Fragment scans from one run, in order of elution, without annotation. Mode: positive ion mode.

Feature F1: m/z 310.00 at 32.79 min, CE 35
strong (>30%): 309.64
weak (<5%): 267.66 291.78 281.79 268.84 263.79 292.70 264.73

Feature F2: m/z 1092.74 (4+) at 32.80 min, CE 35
strong (>30%): 1418.36 1419.24 1059.97 1064.56 1063.95 1380.73 1088.69
medium (5-30%): 1381.56 1055.81 1412.78 1413.55 1375.24 1084.29 1057.55 1035.95 1051.23 1055.17 1052.83

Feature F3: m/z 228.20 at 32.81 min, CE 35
strong (>30%): 227.84

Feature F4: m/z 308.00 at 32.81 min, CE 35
strong (>30%): 307.66
weak (<5%): 265.61 289.82 279.81 290.85 271.89 261.83

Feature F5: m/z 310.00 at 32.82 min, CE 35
strong (>30%): 309.65
weak (<5%): 267.71 291.75 281.80 292.82

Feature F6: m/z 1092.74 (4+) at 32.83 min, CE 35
strong (>30%): 1064.34 1419.11 1418.38 1059.85 1381.19
medium (5-30%): 1088.52 1060.53 1380.47 1057.36 1413.64 1412.69 1052.72 1055.21 1055.94 1375.08 1084.36 1376.07 1051.23
weak (<5%): 1036.25 1085.80 1031.67

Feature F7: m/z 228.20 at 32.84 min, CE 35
strong (>30%): 227.84

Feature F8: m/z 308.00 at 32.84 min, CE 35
strong (>30%): 307.72
weak (<5%): 265.71

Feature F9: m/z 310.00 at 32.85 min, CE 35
strong (>30%): 309.64
weak (<5%): 267.72 291.87 281.73 263.82 290.95 251.31 292.80 265.01

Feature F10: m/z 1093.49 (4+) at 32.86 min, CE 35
strong (>30%): 1419.32 1418.50 1064.45 1060.10 1088.77 1380.76 1381.64
medium (5-30%): 1055.53 1063.78 1413.47 1375.42 1057.45 1412.71 1056.61 1084.23 1036.07 1053.27 1088.01 1031.54 1059.30

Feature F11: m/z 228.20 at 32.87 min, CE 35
strong (>30%): 227.88
weak (<5%): 210.82

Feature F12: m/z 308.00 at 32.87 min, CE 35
strong (>30%): 307.65
weak (<5%): 265.64 289.87 290.91 279.84 271.74 287.30 289.13

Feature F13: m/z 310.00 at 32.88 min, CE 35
strong (>30%): 309.70
weak (<5%): 267.81 291.92

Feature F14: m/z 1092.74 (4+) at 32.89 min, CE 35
strong (>30%): 1418.93 1064.40
medium (5-30%): 1381.40 1059.65 1088.50 1060.34 1418.08 1055.81 1380.57 1063.76 1413.39 1057.51 1375.67
weak (<5%): 1412.50

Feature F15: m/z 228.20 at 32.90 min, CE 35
strong (>30%): 227.86
weak (<5%): 210.85

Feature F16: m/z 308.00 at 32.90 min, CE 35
strong (>30%): 307.66
weak (<5%): 265.68 289.90 279.71 290.80 272.81

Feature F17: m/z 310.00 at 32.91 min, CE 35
strong (>30%): 309.68
weak (<5%): 267.66

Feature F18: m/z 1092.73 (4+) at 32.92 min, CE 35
strong (>30%): 1418.56 1064.30 1419.40 1380.96
medium (5-30%): 1060.28 1059.56 1088.88 1057.35 1413.07 1055.71 1381.78 1088.18 1063.63 1084.67
weak (<5%): 1031.49 1374.78 1375.75 1083.96 1412.28 1052.86

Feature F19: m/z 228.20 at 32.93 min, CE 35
strong (>30%): 227.80

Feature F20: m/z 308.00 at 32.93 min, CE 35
strong (>30%): 307.66
weak (<5%): 265.67 279.80 289.95 289.30

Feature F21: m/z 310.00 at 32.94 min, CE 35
strong (>30%): 309.67
weak (<5%): 267.61 291.88

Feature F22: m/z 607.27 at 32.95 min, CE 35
strong (>30%): 606.98

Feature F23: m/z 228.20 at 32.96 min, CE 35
strong (>30%): 227.84

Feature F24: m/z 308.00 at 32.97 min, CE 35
strong (>30%): 307.69
weak (<5%): 265.67

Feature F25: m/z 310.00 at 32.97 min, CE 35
strong (>30%): 309.68
weak (<5%): 267.64

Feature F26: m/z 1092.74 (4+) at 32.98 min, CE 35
strong (>30%): 1418.82 1064.35 1060.04
medium (5-30%): 1381.15 1088.38 1055.39 1057.29 1418.03 1413.53 1063.67 1412.61 1089.18
weak (<5%): 1059.41 1375.08 1053.01

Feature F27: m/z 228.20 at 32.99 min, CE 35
strong (>30%): 227.86
weak (<5%): 210.82

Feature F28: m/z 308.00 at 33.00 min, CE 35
strong (>30%): 307.67
weak (<5%): 265.70

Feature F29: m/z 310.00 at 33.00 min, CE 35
strong (>30%): 309.62
weak (<5%): 267.61 291.86 281.79 268.77 263.94 251.86

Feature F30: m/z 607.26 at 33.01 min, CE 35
strong (>30%): 606.99

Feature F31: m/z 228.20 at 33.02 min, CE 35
strong (>30%): 227.82
weak (<5%): 210.85

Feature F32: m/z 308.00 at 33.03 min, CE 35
strong (>30%): 307.69
weak (<5%): 265.70

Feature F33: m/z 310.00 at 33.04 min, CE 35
strong (>30%): 309.64
weak (<5%): 267.60 291.97 281.76 268.81 292.88 291.33

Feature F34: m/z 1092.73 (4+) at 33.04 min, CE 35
strong (>30%): 1418.78 1064.35 1059.97
medium (5-30%): 1380.67 1088.36 1381.53 1057.36 1055.86 1412.72 1089.21
weak (<5%): 1063.63 1084.13 1413.64

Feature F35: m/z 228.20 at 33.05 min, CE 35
strong (>30%): 227.83
weak (<5%): 210.91

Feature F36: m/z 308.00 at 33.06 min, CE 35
strong (>30%): 307.73
weak (<5%): 265.68 289.77

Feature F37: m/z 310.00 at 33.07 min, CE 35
strong (>30%): 309.65
weak (<5%): 267.66 291.73 281.79 268.75 292.90 282.70 249.92

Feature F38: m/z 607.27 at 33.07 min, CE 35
strong (>30%): 606.99

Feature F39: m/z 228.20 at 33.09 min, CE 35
strong (>30%): 227.81

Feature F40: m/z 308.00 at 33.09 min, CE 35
strong (>30%): 307.72
weak (<5%): 265.71

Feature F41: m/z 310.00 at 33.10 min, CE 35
strong (>30%): 309.67
weak (<5%): 267.66

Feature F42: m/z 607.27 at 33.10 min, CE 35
strong (>30%): 607.01

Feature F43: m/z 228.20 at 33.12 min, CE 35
strong (>30%): 227.82

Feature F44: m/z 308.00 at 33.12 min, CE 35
strong (>30%): 307.64
weak (<5%): 265.61 290.73 289.70 287.25 271.97 280.82 272.79

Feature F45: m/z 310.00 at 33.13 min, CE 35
strong (>30%): 309.68
weak (<5%): 267.60

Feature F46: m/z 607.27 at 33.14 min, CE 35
strong (>30%): 607.01

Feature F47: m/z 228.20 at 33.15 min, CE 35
strong (>30%): 227.81
weak (<5%): 210.85

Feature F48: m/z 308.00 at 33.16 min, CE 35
strong (>30%): 307.68
weak (<5%): 265.60 289.74

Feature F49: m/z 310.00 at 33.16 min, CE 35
strong (>30%): 309.71
weak (<5%): 267.67 291.78

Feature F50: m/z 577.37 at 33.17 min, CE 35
strong (>30%): 414.93
medium (5-30%): 270.86

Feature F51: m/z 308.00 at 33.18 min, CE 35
strong (>30%): 307.67
weak (<5%): 265.67 289.73

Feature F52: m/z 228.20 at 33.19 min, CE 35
strong (>30%): 227.81
weak (<5%): 210.88

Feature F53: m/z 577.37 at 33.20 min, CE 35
strong (>30%): 415.01
medium (5-30%): 270.91

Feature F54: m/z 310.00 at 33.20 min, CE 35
strong (>30%): 309.69
weak (<5%): 267.64 291.75

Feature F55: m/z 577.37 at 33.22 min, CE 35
strong (>30%): 414.92
medium (5-30%): 270.83

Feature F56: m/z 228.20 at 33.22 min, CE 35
strong (>30%): 227.83

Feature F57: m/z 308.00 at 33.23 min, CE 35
strong (>30%): 307.60
weak (<5%): 265.56 289.83 290.84 272.10 279.83 239.74 243.84 279.13 266.81

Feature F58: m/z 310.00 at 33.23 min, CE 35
strong (>30%): 267.69
medium (5-30%): 281.83 291.85 268.78 292.83

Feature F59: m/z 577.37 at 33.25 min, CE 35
strong (>30%): 414.98
medium (5-30%): 270.88

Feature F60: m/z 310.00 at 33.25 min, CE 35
strong (>30%): 309.66
weak (<5%): 267.67 291.86 292.69 281.79 263.73

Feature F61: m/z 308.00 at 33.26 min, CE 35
strong (>30%): 307.68
weak (<5%): 265.69

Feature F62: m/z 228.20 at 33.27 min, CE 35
strong (>30%): 227.86
weak (<5%): 228.68

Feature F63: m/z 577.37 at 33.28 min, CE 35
strong (>30%): 414.98
medium (5-30%): 270.94

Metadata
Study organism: Solanum lycopersicum
Acquired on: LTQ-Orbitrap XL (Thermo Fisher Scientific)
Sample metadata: organism: Solanum lycopersicum; ecotype: Micro-Tom; dev stage: stage 4 fruit; tissue: fruit; cultivar: Micro-Tom
Project: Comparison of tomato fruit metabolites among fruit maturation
